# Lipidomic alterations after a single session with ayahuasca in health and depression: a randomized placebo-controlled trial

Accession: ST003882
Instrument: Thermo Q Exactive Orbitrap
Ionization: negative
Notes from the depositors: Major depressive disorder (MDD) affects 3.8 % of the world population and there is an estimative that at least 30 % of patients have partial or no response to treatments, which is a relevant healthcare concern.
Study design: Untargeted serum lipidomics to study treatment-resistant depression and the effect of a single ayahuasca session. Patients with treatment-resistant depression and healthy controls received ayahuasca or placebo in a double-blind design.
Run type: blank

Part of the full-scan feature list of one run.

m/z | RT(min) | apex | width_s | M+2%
213.9277 | 0.07 | 6.6e4 | 12 | -
118.0411 | 0.08 | 8.1e4 | 11 | -
312.9067 | 0.08 | 7.1e4 | 11 | -
142.0120 | 0.09 | 7.3e4 | 10 | -
285.0655 | 0.09 | 6.9e4 | 8 | -
208.9448 | 0.12 | 2.1e5 | 10 | -
210.9210 | 0.12 | 1.1e5 | 13 | -
260.9131 | 0.12 | 8.9e4 | 4 | -
255.0877 | 0.13 | 7.5e4 | 3 | -
259.0823 | 0.14 | 1.0e5 | 12 | -
200.9864 | 0.14 | 9.8e4 | 10 | -
229.1445 | 0.14 | 8.7e4 | 61 | -
361.1871 | 0.14 | 6.6e4 | 16 | -
375.1659 | 0.15 | 1.2e5 | 12 | -
285.2709 | 0.15 | 9.2e4 | 9 | -
289.1293 | 0.15 | 8.6e4 | 20 | -
465.4311 | 0.17 | 1.4e5 | 4 | -
339.3265 | 0.17 | 1.1e5 | 6 | -
500.1518 | 0.17 | 8.7e4 | 8 | -
185.0456 | 0.17 | 7.6e4 | 8 | -
128.0353 | 0.17 | 6.3e4 | 7 | -
272.9224 | 0.17 | 6.2e4 | 7 | -
252.9149 | 0.18 | 3.8e5 | 5 | -
485.1340 | 0.18 | 3.2e5 | 12 | -
426.8797 | 0.18 | 3.1e5 | 8 | -
216.9093 | 0.18 | 2.0e5 | 6 | -
563.1109 | 0.18 | 1.4e5 | 14 | -
174.9374 | 0.18 | 1.3e5 | 9 | -
346.9233 | 0.18 | 1.2e5 | 12 | -
209.0162 | 0.18 | 8.5e4 | 20 | -
275.0776 | 0.18 | 8.1e4 | 9 | -
340.9306 | 0.19 | 2.0e5 | 4 | -
163.0248 | 0.19 | 1.1e5 | 14 | -
418.9079 | 0.19 | 1.1e5 | 6 | -
300.9528 | 0.19 | 9.0e4 | 8 | -
115.0037 | 0.19 | 7.8e4 | 10 | -
223.0286 | 0.19 | 7.7e4 | 6 | -
169.0507 | 0.19 | 7.5e4 | 10 | -
275.1504 | 0.19 | 7.3e4 | 4 | -
191.0198 | 0.20 | 1.2e5 | 12 | -
208.8545 | 0.20 | 1.0e5 | 17 | -
532.8883 | 0.20 | 8.0e4 | 15 | -
309.1734 | 0.20 | 7.4e4 | 9 | -
415.1973 | 0.20 | 6.3e4 | 8 | -
499.1495 | 0.21 | 3.1e5 | 14 | -
412.8405 | 0.21 | 1.1e5 | 10 | -
201.0405 | 0.21 | 9.7e4 | 5 | -
125.9001 | 0.22 | 2.3e5 | 7 | -
136.8630 | 0.22 | 1.9e5 | 11 | -
114.9363 | 0.22 | 1.4e5 | 42 | -
225.7961 | 0.22 | 1.2e5 | 5 | -
154.0146 | 0.22 | 1.0e5 | 28 | -
312.7311 | 0.22 | 9.9e4 | 12 | -
205.0354 | 0.22 | 9.8e4 | 8 | -
294.1795 | 0.22 | 8.5e4 | 8 | -
505.0273 | 0.22 | 6.1e4 | 4 | -
127.8973 | 0.24 | 1.3e5 | 13 | -
563.9970 | 0.24 | 9.9e4 | 4 | -
167.8367 | 0.25 | 2.8e5 | 19 | -
214.8328 | 0.25 | 1.4e5 | 25 | -
286.8987 | 0.25 | 1.2e5 | 4 | -
334.8636 | 0.25 | 1.0e5 | 17 | -
159.0298 | 0.25 | 9.6e4 | 27 | -
216.8304 | 0.25 | 8.5e4 | 6 | -
371.1708 | 0.25 | 7.3e4 | 8 | -
455.9109 | 0.26 | 1.0e5 | 16 | -
247.0460 | 0.26 | 8.7e4 | 15 | -
116.9345 | 0.26 | 8.4e4 | 20 | -
209.0128 | 0.26 | 8.0e4 | 6 | -
286.7828 | 0.26 | 6.6e4 | 7 | -
303.1451 | 0.26 | 6.2e4 | 10 | -
311.2954 | 0.27 | 8.3e4 | 14 | -
272.8955 | 0.27 | 8.0e4 | 17 | -
125.9000 | 0.29 | 1.7e5 | 4 | -
149.0607 | 0.29 | 7.5e4 | 21 | -
172.9650 | 0.30 | 1.1e5 | 7 | -
199.0527 | 0.30 | 9.2e4 | 28 | -
240.0592 | 0.30 | 9.1e4 | 7 | -
131.0614 | 0.30 | 7.7e4 | 15 | -
143.0349 | 0.30 | 7.6e4 | 9 | -
317.1243 | 0.30 | 7.2e4 | 4 | -
294.8960 | 0.30 | 6.8e4 | 20 | -
450.8434 | 0.31 | 1.3e5 | 24 | -
410.8171 | 0.31 | 1.0e5 | 19 | -
147.9465 | 0.31 | 9.0e4 | 14 | -
123.0564 | 0.31 | 7.4e4 | 25 | -
261.1347 | 0.31 | 7.1e4 | 5 | -
341.1961 | 0.31 | 6.4e4 | 12 | -
551.7687 | 0.32 | 1.7e5 | 20 | -
212.8348 | 0.32 | 1.4e5 | 28 | -
276.9685 | 0.32 | 1.2e5 | 21 | -
241.0721 | 0.32 | 8.9e4 | 6 | -
415.8708 | 0.32 | 8.8e4 | 10 | -
310.9566 | 0.32 | 7.5e4 | 26 | -
431.2285 | 0.32 | 7.4e4 | 19 | -
364.9856 | 0.32 | 6.4e4 | 9 | -
552.7666 | 0.34 | 1.3e5 | 25 | -
312.9066 | 0.34 | 1.0e5 | 7 | -
370.9229 | 0.34 | 8.7e4 | 34 | -
255.1238 | 0.34 | 7.1e4 | 9 | -
213.1134 | 0.34 | 6.8e4 | 14 | -
580.8104 | 0.34 | 6.5e4 | 9 | -
406.9362 | 0.35 | 3.0e5 | 21 | -
484.9135 | 0.35 | 1.2e5 | 9 | -
350.8727 | 0.35 | 1.1e5 | 24 | -
183.0048 | 0.35 | 7.8e4 | 14 | -
125.8999 | 0.36 | 2.0e5 | 7 | -
446.8609 | 0.36 | 1.6e5 | 14 | -
431.9913 | 0.36 | 1.0e5 | 13 | -
427.8526 | 0.36 | 7.8e4 | 20 | -
216.0088 | 0.36 | 6.8e4 | 9 | -
490.8513 | 0.37 | 2.8e5 | 18 | -
598.8212 | 0.37 | 1.4e5 | 20 | -
600.8187 | 0.37 | 1.2e5 | 18 | -
225.1133 | 0.37 | 7.9e4 | 33 | -
375.1661 | 0.37 | 6.6e4 | 16 | -
359.9513 | 0.37 | 6.4e4 | 6 | -
195.9059 | 0.37 | 6.2e4 | 4 | -
388.8794 | 0.38 | 9.9e4 | 19 | -
654.8082 | 0.38 | 9.6e4 | 25 | -
269.1763 | 0.38 | 7.0e4 | 8 | -
331.1763 | 0.38 | 6.7e4 | 23 | -
610.7896 | 0.39 | 1.3e5 | 23 | -
568.8286 | 0.39 | 1.2e5 | 17 | -
360.9485 | 0.39 | 1.2e5 | 23 | -
413.8239 | 0.39 | 1.0e5 | 22 | -
353.8567 | 0.39 | 1.0e5 | 21 | -
379.0550 | 0.39 | 9.5e4 | 21 | -
511.8097 | 0.39 | 8.7e4 | 14 | -
253.9783 | 0.39 | 6.7e4 | 4 | -
574.8029 | 0.39 | 6.6e4 | 25 | -
413.8735 | 0.41 | 2.1e5 | 21 | -
408.9330 | 0.41 | 1.7e5 | 18 | -
492.8484 | 0.41 | 1.7e5 | 15 | -
373.8649 | 0.41 | 1.5e5 | 13 | -
172.9501 | 0.41 | 1.1e5 | 10 | -
504.8308 | 0.41 | 9.2e4 | 21 | -
201.0405 | 0.41 | 7.0e4 | 7 | -
163.0401 | 0.42 | 9.9e4 | 26 | -
237.9577 | 0.42 | 7.7e4 | 19 | -
298.9660 | 0.42 | 7.4e4 | 20 | -
253.1446 | 0.42 | 6.7e4 | 22 | -
394.9037 | 0.43 | 9.4e4 | 20 | -
357.1920 | 0.43 | 8.7e4 | 9 | -
491.8511 | 0.43 | 8.3e4 | 11 | -
632.7713 | 0.43 | 7.7e4 | 19 | -
154.9952 | 0.43 | 6.6e4 | 20 | -
127.0765 | 0.43 | 6.1e4 | 6 | -
403.1970 | 0.43 | 6.1e4 | 17 | -
688.7130 | 0.44 | 1.4e5 | 34 | -
470.8283 | 0.44 | 1.2e5 | 23 | -
259.0825 | 0.44 | 8.6e4 | 12 | -
512.8384 | 0.46 | 1.9e5 | 26 | -
394.8633 | 0.46 | 1.2e5 | 18 | -
172.9656 | 0.46 | 1.2e5 | 16 | -
350.8501 | 0.46 | 1.0e5 | 25 | -
377.0038 | 0.46 | 8.6e4 | 8 | -
573.8050 | 0.46 | 8.6e4 | 22 | -
211.0976 | 0.46 | 6.7e4 | 16 | -
240.0592 | 0.47 | 8.5e4 | 35 | -
312.9066 | 0.47 | 8.2e4 | 5 | -
550.7692 | 0.48 | 3.3e5 | 17 | -
236.9532 | 0.48 | 3.1e5 | 20 | -
375.8940 | 0.48 | 2.3e5 | 25 | -
766.6902 | 0.48 | 1.3e5 | 13 | -
550.8597 | 0.48 | 1.1e5 | 16 | -
315.9352 | 0.48 | 1.0e5 | 19 | -
297.9170 | 0.48 | 8.3e4 | 10 | -
415.8705 | 0.48 | 7.6e4 | 4 | -
145.0870 | 0.48 | 7.1e4 | 25 | -
453.8721 | 0.48 | 6.8e4 | 7 | -
353.9487 | 0.48 | 6.3e4 | 12 | -
509.8123 | 0.49 | 3.0e5 | 23 | -
412.8247 | 0.49 | 2.8e5 | 22 | -
510.8098 | 0.49 | 2.2e5 | 22 | -
494.8281 | 0.49 | 1.4e5 | 32 | -
519.2401 | 0.49 | 1.3e5 | 22 | -
548.8623 | 0.49 | 8.4e4 | 14 | -
689.7124 | 0.49 | 7.8e4 | 9 | -
402.9955 | 0.49 | 7.3e4 | 6 | -
214.9686 | 0.50 | 1.1e5 | 31 | -
378.9407 | 0.50 | 1.1e5 | 11 | -
625.8400 | 0.50 | 8.9e4 | 10 | -
255.1238 | 0.50 | 8.4e4 | 9 | -
259.1552 | 0.50 | 6.9e4 | 16 | -
331.9560 | 0.50 | 6.4e4 | 5 | -
392.8508 | 0.50 | 6.4e4 | 15 | -
376.9442 | 0.52 | 2.0e5 | 18 | -
237.9504 | 0.52 | 2.0e5 | 26 | -
190.8946 | 0.52 | 1.6e5 | 17 | -
415.2338 | 0.52 | 8.7e4 | 26 | -
147.9466 | 0.52 | 6.8e4 | 5 | -
628.7465 | 0.53 | 3.6e5 | 19 | 37
547.8630 | 0.53 | 2.7e5 | 10 | -
452.8735 | 0.53 | 1.3e5 | 20 | -
296.9199 | 0.53 | 1.2e5 | 17 | -
529.8523 | 0.53 | 1.0e5 | 15 | -
690.7107 | 0.53 | 8.5e4 | 15 | -
188.8976 | 0.54 | 2.4e5 | 16 | -
433.9551 | 0.54 | 1.9e5 | 16 | -
381.0324 | 0.54 | 1.5e5 | 20 | -
230.9347 | 0.54 | 1.4e5 | 10 | -
458.0101 | 0.54 | 1.2e5 | 17 | -
301.1293 | 0.54 | 7.8e4 | 14 | -
572.8052 | 0.55 | 1.7e5 | 31 | -
472.8420 | 0.55 | 7.5e4 | 11 | -
436.8583 | 0.56 | 1.1e5 | 14 | -
197.0820 | 0.56 | 6.5e4 | 15 | -
451.8751 | 0.58 | 2.3e5 | 15 | -
530.0490 | 0.58 | 6.8e4 | 7 | -
489.2480 | 0.59 | 7.3e4 | 15 | -
278.0007 | 0.60 | 3.8e5 | 21 | -
172.9501 | 0.60 | 1.0e5 | 14 | -
452.0723 | 0.60 | 8.9e4 | 15 | -
357.9747 | 0.60 | 7.4e4 | 15 | -
307.9932 | 0.61 | 3.3e5 | 20 | -
385.9705 | 0.61 | 2.2e5 | 17 | -
125.9001 | 0.63 | 1.5e5 | 15 | -
219.0073 | 0.63 | 9.7e4 | 20 | -
546.2589 | 0.64 | 2.2e5 | 10 | -
141.0111 | 0.65 | 1.4e5 | 15 | -
254.9065 | 0.65 | 7.3e4 | 8 | -
182.0459 | 0.65 | 6.9e4 | 5 | -
374.9923 | 0.66 | 2.5e5 | 5 | -
130.9922 | 0.66 | 2.0e5 | 12 | -
191.1079 | 0.66 | 6.3e4 | 9 | -
218.9990 | 0.66 | 6.2e4 | 5 | -
215.1651 | 0.66 | 6.1e4 | 7 | -
125.9001 | 0.68 | 1.4e5 | 6 | -
376.8916 | 0.68 | 1.1e5 | 21 | -
302.0103 | 0.68 | 6.8e4 | 4 | -
225.7959 | 0.70 | 1.1e5 | 8 | -
314.8733 | 0.70 | 8.5e4 | 17 | -
467.3125 | 0.71 | 1.1e5 | 15 | -
343.1760 | 0.71 | 8.0e4 | 8 | -
543.2839 | 0.71 | 6.1e4 | 8 | -
202.0264 | 0.72 | 7.7e4 | 18 | -
556.8567 | 0.72 | 6.7e4 | 4 | -
115.0036 | 0.74 | 1.2e5 | 7 | -
149.0607 | 0.74 | 9.4e4 | 7 | -
283.9094 | 0.75 | 3.7e5 | 4 | -
698.9585 | 0.75 | 3.7e5 | 4 | -
373.1867 | 0.75 | 3.4e5 | 6 | -
605.9007 | 0.75 | 3.2e5 | 4 | -
260.8731 | 0.75 | 2.5e5 | 4 | -
170.9847 | 0.75 | 1.9e5 | 4 | -
248.9995 | 0.75 | 1.8e5 | 4 | -
140.9864 | 0.75 | 1.7e5 | 7 | -
389.9108 | 0.75 | 1.6e5 | 3 | -
577.8694 | 0.75 | 1.5e5 | 3 | -
525.0715 | 0.75 | 1.3e5 | 3 | -
712.9734 | 0.75 | 1.2e5 | 3 | -
455.1386 | 0.75 | 1.1e5 | 4 | -
374.9084 | 0.75 | 1.1e5 | 5 | -
117.0558 | 0.75 | 8.2e4 | 45 | -
143.0349 | 0.75 | 6.8e4 | 8 | -
210.9216 | 0.76 | 2.1e5 | 4 | -
244.9503 | 0.76 | 1.8e5 | 4 | -
131.0349 | 0.76 | 1.8e5 | 5 | -
601.3227 | 0.76 | 9.8e4 | 6 | -
467.2865 | 0.76 | 8.6e4 | 49 | -
303.1451 | 0.76 | 8.5e4 | 10 | -
314.8886 | 0.76 | 8.3e4 | 6 | -
213.0769 | 0.76 | 7.8e4 | 22 | -
117.0194 | 0.77 | 2.3e5 | 5 | -
356.9765 | 0.77 | 1.5e5 | 7 | -
361.9212 | 0.77 | 1.4e5 | 4 | -
229.0452 | 0.77 | 1.3e5 | 8 | -
225.9804 | 0.77 | 1.3e5 | 3 | -
213.1133 | 0.77 | 9.0e4 | 20 | -
127.0765 | 0.77 | 8.7e4 | 67 | -
111.0453 | 0.77 | 7.1e4 | 4 | -
315.1450 | 0.78 | 2.3e5 | 4 | -
364.9513 | 0.78 | 1.3e5 | 7 | -
110.5717 | 0.78 | 1.1e5 | 4 | -
376.8913 | 0.80 | 1.3e5 | 37 | -
274.8968 | 0.80 | 1.0e5 | 8 | -
181.0507 | 0.80 | 7.9e4 | 4 | -
289.1296 | 0.80 | 6.7e4 | 7 | -
141.0089 | 0.81 | 1.5e5 | 9 | -
125.8996 | 0.81 | 1.4e5 | 7 | -
167.0713 | 0.81 | 9.9e4 | 32 | -
113.0244 | 0.81 | 9.1e4 | 22 | -
398.9273 | 0.81 | 8.9e4 | 13 | -
209.0043 | 0.82 | 2.1e5 | 33 | -
141.0259 | 0.82 | 1.2e5 | 28 | -
186.1135 | 0.82 | 1.1e5 | 11 | -
203.0925 | 0.82 | 1.0e5 | 4 | -
378.0584 | 0.82 | 1.0e5 | 50 | -
145.0870 | 0.82 | 9.1e4 | 29 | -
227.0532 | 0.82 | 7.3e4 | 4 | -
128.0354 | 0.82 | 7.0e4 | 7 | -
221.0819 | 0.82 | 6.6e4 | 4 | -
140.9720 | 0.83 | 2.4e5 | 10 | -
388.0295 | 0.83 | 9.9e4 | 21 | -
327.1437 | 0.83 | 9.0e4 | 8 | -
211.0976 | 0.83 | 8.9e4 | 7 | -
142.9098 | 0.83 | 7.7e4 | 57 | -
163.0765 | 0.83 | 7.1e4 | 13 | -
478.9338 | 0.85 | 1.9e5 | 33 | -
141.0629 | 0.85 | 1.7e5 | 4 | -
373.0104 | 0.85 | 1.5e5 | 7 | -
194.9399 | 0.85 | 1.5e5 | 66 | -
263.0127 | 0.85 | 1.3e5 | 21 | -
172.1060 | 0.85 | 7.6e4 | 10 | -
500.9703 | 0.85 | 6.7e4 | 4 | -
343.1761 | 0.85 | 6.3e4 | 6 | -
473.2757 | 0.86 | 3.1e5 | 4 | -
418.9671 | 0.86 | 2.1e5 | 34 | -
306.0266 | 0.86 | 1.7e5 | 31 | -
146.9716 | 0.86 | 1.3e5 | 4 | -
287.1501 | 0.86 | 1.2e5 | 5 | -
386.9685 | 0.86 | 6.4e4 | 10 | -
116.9346 | 0.86 | 6.1e4 | 6 | -
242.1762 | 0.87 | 2.9e5 | 6 | -
221.1545 | 0.87 | 1.8e5 | 4 | -
309.1712 | 0.87 | 1.7e5 | 4 | -
378.1533 | 0.87 | 1.6e5 | 4 | -
220.1466 | 0.87 | 9.1e4 | 4 | -
172.9501 | 0.87 | 9.0e4 | 7 | -
239.1290 | 0.88 | 3.7e5 | 6 | -
375.1786 | 0.88 | 3.3e5 | 4 | -
276.9430 | 0.88 | 3.2e5 | 41 | -
236.1054 | 0.88 | 2.9e5 | 4 | -
759.4649 | 0.88 | 2.1e5 | 5 | -
181.0094 | 0.88 | 1.4e5 | 27 | -
269.1312 | 0.88 | 1.2e5 | 4 | -
299.1498 | 0.88 | 8.8e4 | 30 | -
176.9837 | 0.88 | 8.8e4 | 52 | -
578.8928 | 0.88 | 8.0e4 | 9 | -
153.0921 | 0.88 | 7.6e4 | 9 | -
123.0565 | 0.88 | 6.2e4 | 15 | -
449.1499 | 0.88 | 6.1e4 | 3 | -
141.0610 | 0.89 | 2.5e5 | 9 | -
297.0079 | 0.89 | 1.3e5 | 42 | -
534.8203 | 0.89 | 1.2e5 | 37 | -
469.0291 | 0.89 | 1.1e5 | 28 | -
371.1700 | 0.89 | 7.4e4 | 13 | -
169.1234 | 0.89 | 6.8e4 | 7 | -
147.0131 | 0.89 | 6.8e4 | 27 | -
305.0592 | 0.89 | 6.7e4 | 6 | -
265.1480 | 0.91 | 2.2e5 | 10 | -
195.1390 | 0.91 | 1.2e5 | 6 | -
500.9158 | 0.91 | 1.2e5 | 16 | -
467.3118 | 0.91 | 1.1e5 | 6 | -
382.9414 | 0.91 | 6.5e4 | 10 | -
255.9602 | 0.92 | 2.1e5 | 84 | -
240.9454 | 0.92 | 1.1e5 | 63 | -
340.2031 | 0.92 | 7.9e4 | 21 | -
476.8513 | 0.92 | 6.6e4 | 23 | -
334.9383 | 0.92 | 6.3e4 | 8 | -
125.9001 | 0.93 | 1.7e5 | 8 | -
494.8281 | 0.93 | 9.7e4 | 27 | -
172.9501 | 0.93 | 8.9e4 | 13 | -
199.0527 | 0.93 | 7.6e4 | 41 | -
337.9651 | 0.93 | 7.2e4 | 12 | -
285.2073 | 0.93 | 6.9e4 | 15 | -
452.0725 | 0.93 | 6.8e4 | 10 | -
425.0536 | 0.93 | 6.3e4 | 10 | -
141.0626 | 0.94 | 2.2e5 | 9 | -
396.8764 | 0.94 | 1.3e5 | 28 | -
329.1606 | 0.94 | 8.5e4 | 37 | -
249.1495 | 0.94 | 7.4e4 | 15 | -
217.0297 | 0.94 | 7.2e4 | 4 | -
253.1443 | 0.94 | 7.1e4 | 13 | -
225.1495 | 0.94 | 7.0e4 | 7 | -
215.0328 | 0.95 | 2.8e5 | 4 | -
556.8567 | 0.95 | 1.5e5 | 37 | -
128.0046 | 0.95 | 1.1e5 | 15 | -
345.0155 | 0.95 | 9.3e4 | 26 | -
701.4110 | 0.95 | 9.0e4 | 5 | -
144.0277 | 0.97 | 2.2e5 | 24 | -
149.0607 | 0.97 | 8.0e4 | 152 | -
277.1810 | 0.98 | 3.0e5 | 5 | -
195.0872 | 0.98 | 1.2e5 | 5 | -
127.9965 | 0.98 | 1.1e5 | 24 | -
183.0047 | 0.98 | 7.8e4 | 21 | -
666.0593 | 0.98 | 6.6e4 | 4 | -
333.1555 | 0.98 | 6.5e4 | 16 | -
467.1924 | 0.99 | 8.9e4 | 5 | -
358.9453 | 1.00 | 2.9e5 | 30 | -
217.0483 | 1.00 | 1.8e5 | 6 | -
375.2024 | 1.00 | 7.6e4 | 18 | -
215.1650 | 1.00 | 7.1e4 | 5 | -
184.0979 | 1.00 | 7.0e4 | 8 | -
151.0400 | 1.02 | 3.8e5 | 7 | -
136.0166 | 1.02 | 1.8e5 | 4 | -
181.0718 | 1.02 | 1.5e5 | 7 | -
517.2055 | 1.02 | 1.4e5 | 4 | -
141.0280 | 1.02 | 8.1e4 | 19 | -
271.1188 | 1.02 | 7.7e4 | 41 | -
379.0547 | 1.02 | 6.1e4 | 6 | -
375.1810 | 1.03 | 3.8e5 | 5 | -
496.8902 | 1.03 | 1.6e5 | 28 | -
440.9491 | 1.03 | 1.2e5 | 22 | -
309.1730 | 1.03 | 9.0e4 | 5 | -
257.1031 | 1.03 | 7.9e4 | 8 | -
259.1552 | 1.03 | 6.9e4 | 38 | -
319.1398 | 1.03 | 6.3e4 | 10 | -
223.7983 | 1.03 | 6.2e4 | 19 | -
